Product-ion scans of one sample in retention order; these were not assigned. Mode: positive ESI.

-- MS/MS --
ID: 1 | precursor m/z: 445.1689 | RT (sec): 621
# peak_mz;rel_int (%)
137.0622;16.5
161.0652;10.9
181.0858;100.0
182.0886;15.5
195.0660;37.0
219.1041;31.1
246.1016;8.6
247.0951;14.8
291.0999;35.1
415.1757;16.0

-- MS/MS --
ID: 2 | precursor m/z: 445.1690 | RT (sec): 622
# peak_mz;rel_int (%)
137.0588;10.4
161.0612;6.8
181.0856;100.0
182.0882;9.6
188.0838;8.0
195.0658;26.4
219.1028;21.3
247.0969;11.4
291.0985;11.6
415.1736;11.0

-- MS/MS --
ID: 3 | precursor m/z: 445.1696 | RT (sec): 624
# peak_mz;rel_int (%)
181.0862;100.0
182.0846;6.6
188.0787;8.5
195.0626;28.4
219.1010;20.6
247.0980;11.4
248.0962;4.0
249.1151;6.0
291.1018;6.2
415.1728;11.6

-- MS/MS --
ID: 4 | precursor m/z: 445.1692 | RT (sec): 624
# peak_mz;rel_int (%)
137.0606;5.0
181.0857;100.0
182.0903;11.2
195.0649;24.7
196.0697;4.1
219.1004;19.6
247.0960;15.4
249.1090;8.4
291.0977;4.6
415.1778;9.2

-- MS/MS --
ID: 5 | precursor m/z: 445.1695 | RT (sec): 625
# peak_mz;rel_int (%)
137.0613;4.5
181.0861;100.0
182.0889;14.6
188.0780;6.4
195.0631;23.1
196.0674;5.4
219.1033;25.4
247.0976;20.2
249.1102;6.5
415.1778;11.3

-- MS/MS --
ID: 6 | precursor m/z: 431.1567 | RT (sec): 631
# peak_mz;rel_int (%)
151.0904;4.2
165.0539;100.0
166.0581;8.6
174.0759;4.5
181.0882;17.9
189.0982;4.7
205.0854;8.6
217.0898;10.3
218.0907;4.8
385.1576;4.9

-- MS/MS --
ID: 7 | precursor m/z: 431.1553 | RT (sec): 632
# peak_mz;rel_int (%)
165.0554;100.0
166.0596;7.9
181.0856;13.0
189.0904;3.9
195.0512;3.7
205.0864;4.1
217.0822;10.5
217.1255;3.6
245.0820;6.1
345.1278;4.1

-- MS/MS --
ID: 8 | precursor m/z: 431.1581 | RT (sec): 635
# peak_mz;rel_int (%)
121.0636;4.2
165.0543;100.0
166.0598;10.4
181.0841;10.8
189.0909;4.3
195.0633;4.3
205.0837;6.0
217.0837;4.0
233.0826;3.3
354.1479;4.3

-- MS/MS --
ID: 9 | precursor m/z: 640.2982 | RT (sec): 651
# peak_mz;rel_int (%)
99.0444;100.0
100.0462;5.8
171.0642;13.7
177.0580;8.7
191.0703;6.7
347.1658;12.4
380.2420;5.9
419.1646;6.2
419.2927;7.3
640.3032;5.9

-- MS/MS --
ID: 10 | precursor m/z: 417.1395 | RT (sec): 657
# peak_mz;rel_int (%)
165.0688;4.9
175.0736;61.2
176.0747;16.5
177.0540;5.3
189.0887;47.0
190.0951;9.1
193.0860;12.8
204.0822;13.1
235.0938;100.0
236.0985;21.7

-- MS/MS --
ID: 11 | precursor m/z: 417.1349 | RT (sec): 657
# peak_mz;rel_int (%)
175.0762;39.2
176.0799;11.4
189.0899;56.2
190.0942;12.3
193.0856;4.9
204.0787;11.4
205.0800;4.9
217.0833;3.3
235.0958;100.0
236.0960;16.0

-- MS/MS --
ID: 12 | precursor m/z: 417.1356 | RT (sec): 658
# peak_mz;rel_int (%)
159.0791;3.2
175.0755;39.4
176.0824;13.5
177.0767;4.8
189.0911;54.0
190.0898;5.4
193.0854;9.9
204.0757;10.1
235.0953;100.0
236.0990;17.9

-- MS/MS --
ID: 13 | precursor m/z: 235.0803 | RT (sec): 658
# peak_mz;rel_int (%)
145.0635;24.7
158.0763;13.1
159.0792;57.2
160.0526;24.4
161.0580;42.9
174.0665;23.9
175.0739;45.4
176.0811;43.3
189.0903;100.0
204.0753;13.2

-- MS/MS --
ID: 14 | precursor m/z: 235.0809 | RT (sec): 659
# peak_mz;rel_int (%)
133.0630;13.9
145.0651;21.5
151.0769;11.6
158.0728;23.4
159.0800;66.5
160.0515;21.2
161.0562;25.6
175.0746;55.2
176.0811;45.1
189.0915;100.0

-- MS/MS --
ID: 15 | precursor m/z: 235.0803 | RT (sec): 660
# peak_mz;rel_int (%)
145.0629;34.1
159.0807;67.8
160.0542;33.8
161.0582;23.0
174.0651;21.9
175.0733;65.4
176.0814;54.2
189.0916;100.0
190.0944;23.7
204.0748;24.8

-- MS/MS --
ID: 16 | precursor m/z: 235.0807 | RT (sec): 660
# peak_mz;rel_int (%)
145.0621;23.2
158.0704;11.0
159.0813;49.8
160.0512;11.9
161.0595;20.7
174.0699;15.8
175.0744;49.7
176.0819;25.2
189.0929;100.0
190.0982;13.8

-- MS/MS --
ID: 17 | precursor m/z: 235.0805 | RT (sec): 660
# peak_mz;rel_int (%)
145.0625;27.2
159.0789;63.4
160.0516;30.9
160.0818;19.8
161.0626;22.1
174.0655;18.9
175.0734;59.8
176.0777;36.2
189.0896;100.0
190.0951;18.6

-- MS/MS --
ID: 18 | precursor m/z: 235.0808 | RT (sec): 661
# peak_mz;rel_int (%)
145.0644;23.7
158.0695;16.1
159.0803;62.7
160.0587;17.5
161.0600;24.3
174.0630;25.3
175.0732;52.5
176.0802;44.4
189.0914;100.0
204.0757;13.9

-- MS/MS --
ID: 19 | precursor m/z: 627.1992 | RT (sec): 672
# peak_mz;rel_int (%)
117.0283;6.8
133.0602;5.7
133.0982;5.5
137.0939;8.7
177.0521;100.0
178.0593;7.8
179.1710;5.6
191.1433;10.8
339.1005;13.2
339.1594;5.9

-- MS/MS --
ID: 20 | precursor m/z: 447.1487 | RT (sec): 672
# peak_mz;rel_int (%)
189.0930;6.2
205.0860;16.6
206.0848;9.0
219.0974;22.6
219.1758;6.1
234.0882;67.0
235.0942;17.0
250.1299;6.1
265.1088;100.0
266.1078;14.4

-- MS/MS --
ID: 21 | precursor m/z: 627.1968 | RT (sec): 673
# peak_mz;rel_int (%)
133.0608;7.2
133.1021;10.8
137.0927;8.3
145.0220;5.6
177.0545;100.0
178.0598;20.2
191.1457;20.5
192.1450;5.3
209.1764;5.6
339.1157;11.0

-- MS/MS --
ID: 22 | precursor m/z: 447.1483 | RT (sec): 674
# peak_mz;rel_int (%)
189.0898;7.5
191.0572;4.6
205.0873;10.8
206.0959;10.4
219.1063;13.6
234.0886;86.8
235.0908;13.9
265.1070;100.0
266.1112;20.1
326.2788;4.8

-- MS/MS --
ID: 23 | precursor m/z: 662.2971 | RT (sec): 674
# peak_mz;rel_int (%)
105.0682;8.3
123.0808;7.8
133.0640;100.0
134.0664;11.3
149.0547;3.7
151.0737;36.5
152.0801;6.3
295.1213;6.2
317.1766;4.5
335.1784;4.0

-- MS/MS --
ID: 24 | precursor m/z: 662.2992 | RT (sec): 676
# peak_mz;rel_int (%)
105.0693;11.5
123.0781;11.9
131.0477;5.9
133.0643;100.0
134.0663;10.0
151.0739;37.3
152.0750;4.2
295.1098;5.1
313.1336;5.9
317.1787;9.1

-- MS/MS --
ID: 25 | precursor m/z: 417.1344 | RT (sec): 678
# peak_mz;rel_int (%)
99.0417;6.6
151.0796;8.3
165.0553;93.7
166.0597;18.1
177.0882;8.1
201.1001;5.6
205.0896;24.7
206.0921;9.2
233.0808;100.0
234.0842;14.6

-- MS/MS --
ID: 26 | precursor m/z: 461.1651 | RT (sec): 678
# peak_mz;rel_int (%)
181.0868;10.3
195.0642;100.0
195.1415;7.6
196.0625;9.7
219.0938;6.8
235.0925;4.9
247.0933;14.1
263.0889;11.7
275.0889;8.7
443.1978;5.2

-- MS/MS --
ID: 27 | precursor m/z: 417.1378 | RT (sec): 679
# peak_mz;rel_int (%)
99.0448;6.5
135.0833;5.3
151.0742;5.2
164.0549;5.3
165.0553;66.3
166.0539;13.4
175.0759;5.3
205.0839;36.7
233.0796;100.0
234.0858;13.4

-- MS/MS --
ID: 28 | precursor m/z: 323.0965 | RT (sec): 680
# peak_mz;rel_int (%)
117.0306;4.0
145.0275;39.0
146.0295;4.2
149.0637;4.2
153.0475;4.3
177.0541;100.0
177.1134;4.9
178.0553;16.1

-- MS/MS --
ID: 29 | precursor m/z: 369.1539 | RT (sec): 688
# peak_mz;rel_int (%)
151.0751;54.7
189.0881;14.9
268.1119;19.9
283.0960;38.0
298.1180;100.0
299.1264;33.1
305.1148;13.6
311.1232;18.3
320.1441;21.8
351.1577;17.9

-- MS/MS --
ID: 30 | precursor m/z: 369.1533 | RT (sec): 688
# peak_mz;rel_int (%)
151.0759;56.5
201.0915;12.5
268.1040;16.3
283.0946;32.8
284.0995;18.6
298.1175;100.0
299.1218;21.7
311.1330;15.4
320.1371;20.3
336.1361;11.6

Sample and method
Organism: Eremophila malacoides
Instrument: micrOTOF-Q II
Phylogenetic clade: h3
Material: leaf extract
Setting: eremean
Data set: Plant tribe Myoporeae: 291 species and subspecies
